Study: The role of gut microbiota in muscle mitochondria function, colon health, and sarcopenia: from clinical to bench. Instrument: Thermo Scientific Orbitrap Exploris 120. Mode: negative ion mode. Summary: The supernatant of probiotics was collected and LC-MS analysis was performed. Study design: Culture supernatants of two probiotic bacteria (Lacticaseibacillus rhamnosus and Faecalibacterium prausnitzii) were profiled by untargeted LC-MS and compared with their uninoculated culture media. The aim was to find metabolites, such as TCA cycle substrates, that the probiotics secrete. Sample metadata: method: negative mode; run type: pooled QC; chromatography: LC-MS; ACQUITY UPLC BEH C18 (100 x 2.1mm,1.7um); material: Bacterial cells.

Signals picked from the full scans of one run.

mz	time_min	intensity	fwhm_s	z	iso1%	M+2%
459.2	2.48	4.5e6	5	1	22	-
540.3	2.49	4.5e6	3	1	28	-
241.1	2.50	9.6e6	3	1	12	-
326.2	2.50	6.2e6	5	1	18	-
407.2	2.50	5.4e6	4	1	16	-
116.0	2.50	3.3e6	5	-	-	-
383.2	2.53	2.7e7	3	1	19	3
119.0	2.53	2.2e7	7	1	4	-
251.1	2.53	6.3e6	3	1	12	-
249.1	2.53	3.1e6	3	1	11	-
231.1	2.54	2.0e7	3	1	11	-
342.2	2.54	6.1e6	3	1	17	-
177.0	2.54	3.4e6	7	1	7	-
441.2	2.55	5.2e6	4	1	25	-
411.2	2.55	4.1e6	4	1	18	-
286.2	2.56	3.0e6	3	-	-	-
312.2	2.57	5.6e6	3	1	13	-
241.1	2.58	9.7e6	3	1	14	-
213.1	2.59	1.2e7	3	-	-	-
393.2	2.59	6.1e6	3	1	16	-
286.2	2.59	3.7e6	3	1	14	-
310.1	2.59	2.9e6	4	-	-	-
215.0	2.60	2.2e7	5	1	6	-
188.1	2.60	1.1e7	3	-	-	-
391.2	2.60	1.1e7	3	1	17	-
251.1	2.60	6.2e6	3	-	-	-
366.1	2.60	5.7e6	6	-	-	-
431.2	2.60	5.5e6	3	1	17	-
397.2	2.60	5.4e6	3	-	-	-
269.1	2.60	4.8e6	9	1	22	-
625.3	2.60	4.6e6	4	1	31	-
607.3	2.60	3.6e6	3	1	32	-
288.2	2.60	3.6e6	3	-	-	-
387.2	2.60	3.3e6	4	-	-	-
300.2	2.60	2.9e6	3	-	-	-
164.1	2.61	6.2e8	2	1	10	-
344.1	2.61	9.1e7	3	1	17	3
179.1	2.61	5.2e7	3	1	7	-
147.0	2.61	4.4e7	3	1	9	3
367.2	2.61	2.6e7	6	1	17	-
249.1	2.61	1.8e7	3	1	10	-
302.2	2.61	1.3e7	3	1	18	12
163.1	2.61	9.2e6	3	-	-	-
427.2	2.61	5.7e6	3	-	-	-
113.0	2.61	5.7e6	5	-	-	-
161.0	2.61	5.5e6	5	-	-	-
71.0	2.61	5.5e6	8	-	-	-
429.2	2.61	5.2e6	3	1	23	-
377.2	2.61	4.8e6	4	-	-	-
101.0	2.61	4.0e6	10	-	-	-
506.3	2.61	3.2e6	4	1	24	14
275.1	2.61	3.0e6	3	1	16	-
143.0	2.61	3.0e6	4	-	-	-
342.2	2.63	1.9e7	3	-	-	-
291.1	2.63	1.5e7	3	-	-	-
330.1	2.63	5.9e6	4	1	15	-
272.2	2.63	4.1e6	7	1	8	14
471.2	2.63	3.7e6	3	1	27	-
190.1	2.63	3.5e6	7	1	15	-
381.2	2.64	1.6e7	3	1	19	-
475.0	2.64	7.7e6	3	1	16	-
201.1	2.65	7.0e7	4	1	10	-
203.1	2.66	1.5e8	3	1	13	-
187.1	2.66	1.3e8	4	-	-	-
173.1	2.66	1.6e7	3	-	-	-
282.1	2.66	1.1e7	3	1	12	6
407.2	2.66	3.8e6	6	1	19	-
130.1	2.67	4.4e8	3	1	7	-
217.1	2.67	2.1e8	4	1	10	-
494.3	2.67	7.8e7	3	1	24	4
310.2	2.67	1.7e7	3	1	16	-
281.1	2.67	1.3e7	3	-	-	-
397.2	2.67	1.3e7	5	1	14	-
213.1	2.67	8.0e6	3	-	-	-
516.3	2.67	6.6e6	4	1	21	-
343.2	2.67	5.5e6	5	-	-	-
435.2	2.67	4.1e6	5	-	-	-
133.1	2.67	2.8e6	3	-	-	-
221.1	2.68	2.2e7	3	1	12	-
560.3	2.68	2.1e7	5	1	27	6
298.1	2.68	1.2e7	5	-	-	-
292.1	2.68	6.5e6	3	-	-	-
357.2	2.68	2.9e6	7	-	-	-
259.1	2.68	2.7e6	3	-	-	-
332.2	2.69	1.6e7	3	1	17	-
75.0	2.69	5.8e6	7	-	-	-
176.1	2.69	3.7e6	5	-	-	-
401.2	2.69	2.9e6	3	-	-	-
258.1	2.69	2.8e6	3	-	-	-
225.1	2.71	2.7e7	3	1	12	-
328.1	2.71	1.4e7	4	1	14	-
219.1	2.71	1.4e7	3	1	11	-
443.0	2.71	7.1e6	3	1	18	19
687.4	2.71	4.1e6	7	1	45	10
119.0	2.74	3.4e7	5	1	4	1
160.1	2.74	6.5e6	4	-	-	-
247.1	2.74	3.2e6	3	-	-	-
218.1	2.77	4.2e7	3	-	-	-
227.1	2.77	2.3e7	6	1	11	-
173.1	2.77	4.8e6	3	-	-	-
302.2	2.77	4.5e6	3	1	13	29
436.2	2.77	3.2e6	3	-	-	-
130.1	2.78	2.6e8	4	1	7	-
395.2	2.78	1.6e7	3	1	20	15
310.2	2.78	6.1e6	3	1	14	4
298.1	2.78	4.7e6	3	-	-	-
201.1	2.78	3.6e6	3	-	-	-
328.2	2.79	6.0e6	3	-	-	-
528.3	2.80	1.6e7	5	1	29	5
211.1	2.80	1.3e7	3	1	10	-
146.0	2.81	7.4e6	4	-	-	-
650.4	2.84	2.6e7	3	1	35	7
328.2	2.85	4.5e7	3	1	16	2
231.1	2.85	6.2e6	3	1	9	-
235.1	2.85	5.7e6	3	1	9	-
657.3	2.85	4.7e6	3	-	-	-
148.0	2.86	4.0e7	3	-	-	-
284.1	2.86	8.3e6	3	1	10	-
305.0	2.86	8.0e6	3	1	8	-
200.1	2.86	2.9e6	3	-	-	-
457.2	2.88	7.1e6	3	1	23	-
411.1	2.89	3.0e6	3	1	16	-
259.1	2.90	4.5e6	3	-	-	-
211.1	2.90	2.7e6	4	-	-	-
173.1	2.91	2.7e7	4	1	8	-
425.2	2.91	4.4e6	7	1	18	-
440.3	2.91	3.1e6	4	1	24	-
187.1	2.92	4.5e7	3	1	9	1
318.2	2.92	3.6e7	3	1	14	3
213.1	2.92	2.5e7	3	1	11	-
393.2	2.92	2.1e7	4	1	18	7
367.1	2.92	1.9e7	4	1	17	-
353.2	2.92	1.4e7	3	1	14	-
215.0	2.92	9.8e6	4	1	7	-
267.1	2.92	8.2e6	3	1	17	-
274.1	2.92	8.0e6	3	-	-	-
346.1	2.92	6.6e6	3	1	14	-
468.3	2.92	6.3e6	3	1	28	-
329.2	2.92	5.0e6	5	-	-	-
366.1	2.92	4.6e6	4	-	-	-
176.1	2.92	4.3e6	3	-	-	-
217.1	2.92	3.8e6	4	-	-	-
149.0	2.92	3.7e6	9	-	-	-
170.0	2.92	3.5e6	5	-	-	-
370.2	2.92	3.1e6	3	1	28	-
201.1	2.92	2.9e6	3	-	-	-
273.1	2.92	2.8e6	3	-	-	-
258.1	2.94	1.2e8	3	1	12	-
288.2	2.94	3.0e7	5	1	13	1
484.3	2.94	4.8e6	5	1	26	7
269.1	2.94	4.5e6	7	-	-	-
438.2	2.94	4.3e6	4	1	19	-
291.1	2.94	3.2e6	3	1	18	-
419.2	2.94	3.1e6	4	1	22	7
71.0	2.95	1.6e7	10	1	3	-
113.0	2.95	1.4e7	10	-	-	-
204.1	2.95	1.2e7	3	-	-	-
101.0	2.95	1.2e7	11	-	-	-
119.0	2.95	1.1e7	10	1	5	-
383.2	2.95	9.2e6	4	1	17	-
161.0	2.95	7.8e6	11	-	-	-
143.0	2.95	5.9e6	10	-	-	-
261.1	2.95	5.4e6	3	-	-	-
157.0	2.95	4.6e6	3	-	-	-
378.2	2.95	2.7e6	3	-	-	-
225.1	2.96	1.9e7	3	-	-	-
124.0	2.96	1.5e7	3	1	6	-
160.1	2.96	1.2e7	3	-	-	-
443.2	2.96	1.1e7	3	-	-	-
629.3	2.96	5.6e6	3	1	36	-
355.2	2.96	4.0e6	3	-	-	-
199.1	2.97	1.3e8	2	1	15	-
405.2	2.97	8.1e6	3	1	21	-
429.2	2.97	6.3e6	3	1	18	-
363.2	2.97	5.4e6	8	-	-	-
205.1	2.97	3.2e6	4	-	-	-
379.1	2.98	5.9e7	3	1	16	-
369.2	2.98	2.9e6	11	-	-	-
399.2	2.99	4.2e7	3	1	18	3
444.2	2.99	3.8e6	4	1	29	-
155.1	2.99	3.5e6	3	-	-	-
244.1	3.00	1.1e8	5	1	11	-
364.2	3.00	3.2e7	3	1	18	-
221.1	3.00	6.7e6	4	-	-	-
87.0	3.00	3.9e6	9	-	-	-
518.2	3.00	2.9e6	3	1	27	-
116.1	3.01	1.5e8	3	1	5	-
296.1	3.01	5.6e7	3	1	12	2
179.1	3.01	5.3e7	10	-	-	-
356.2	3.01	4.1e7	3	1	17	-
105.0	3.01	2.6e7	3	-	-	-
314.1	3.01	1.3e7	3	1	15	-
274.1	3.01	7.2e6	4	1	12	16
177.0	3.01	4.9e6	8	-	-	-
217.1	3.01	4.3e6	3	-	-	-
267.1	3.02	5.0e7	3	1	13	-
360.1	3.02	4.0e7	3	-	-	-
304.2	3.02	2.8e7	3	-	-	-
385.2	3.02	7.2e6	3	1	17	-
326.1	3.02	5.7e6	3	1	15	-
